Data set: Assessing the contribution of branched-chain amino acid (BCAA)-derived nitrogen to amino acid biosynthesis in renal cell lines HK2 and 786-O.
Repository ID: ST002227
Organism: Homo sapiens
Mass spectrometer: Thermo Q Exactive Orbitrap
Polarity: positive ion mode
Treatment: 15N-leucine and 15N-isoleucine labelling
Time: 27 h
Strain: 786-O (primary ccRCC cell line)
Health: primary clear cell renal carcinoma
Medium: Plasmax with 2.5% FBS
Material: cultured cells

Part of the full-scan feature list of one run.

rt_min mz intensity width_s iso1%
6.63 212.065 9.6e4 13 -
6.63 168.122 9.3e4 10 -
6.65 116.143 2.4e5 15 -
6.65 280.164 2.0e5 17 -
6.65 256.164 1.5e5 30 -
6.65 125.070 1.4e5 29 -
6.65 212.125 1.3e5 29 -
6.65 540.445 1.1e5 24 -
6.65 314.778 1.1e5 10 -
6.65 228.122 1.0e5 17 -
6.65 235.153 9.1e4 20 -
6.65 527.432 7.8e4 33 -
6.65 365.205 7.7e4 9 -
6.67 141.113 7.8e5 23 11
6.67 212.086 2.1e5 20 -
6.67 215.093 1.7e5 42 -
6.67 392.286 9.6e4 14 -
6.67 251.174 9.5e4 15 -
6.67 118.065 8.8e4 11 -
6.67 139.017 8.6e4 23 -
6.67 213.184 7.9e4 6 -
6.67 163.053 7.7e4 11 -
6.67 304.299 7.6e4 14 -
6.69 98.984 5.0e5 5 -
6.69 212.103 2.2e5 25 -
6.69 180.159 1.9e5 38 -
6.69 105.074 1.1e5 13 -
6.69 462.145 9.5e4 23 -
6.69 180.101 9.3e4 22 -
6.71 344.041 2.2e5 28 -
6.71 313.982 1.4e5 27 -
6.71 164.136 8.0e4 22 -
6.73 341.007 1.4e5 23 -
6.73 112.120 1.1e5 10 -
6.73 151.032 1.0e5 10 -
6.73 127.086 1.0e5 18 -
6.73 275.257 9.3e4 9 -
6.73 141.090 8.8e4 19 -
6.73 364.341 8.4e4 19 -
6.73 290.001 7.9e4 17 -
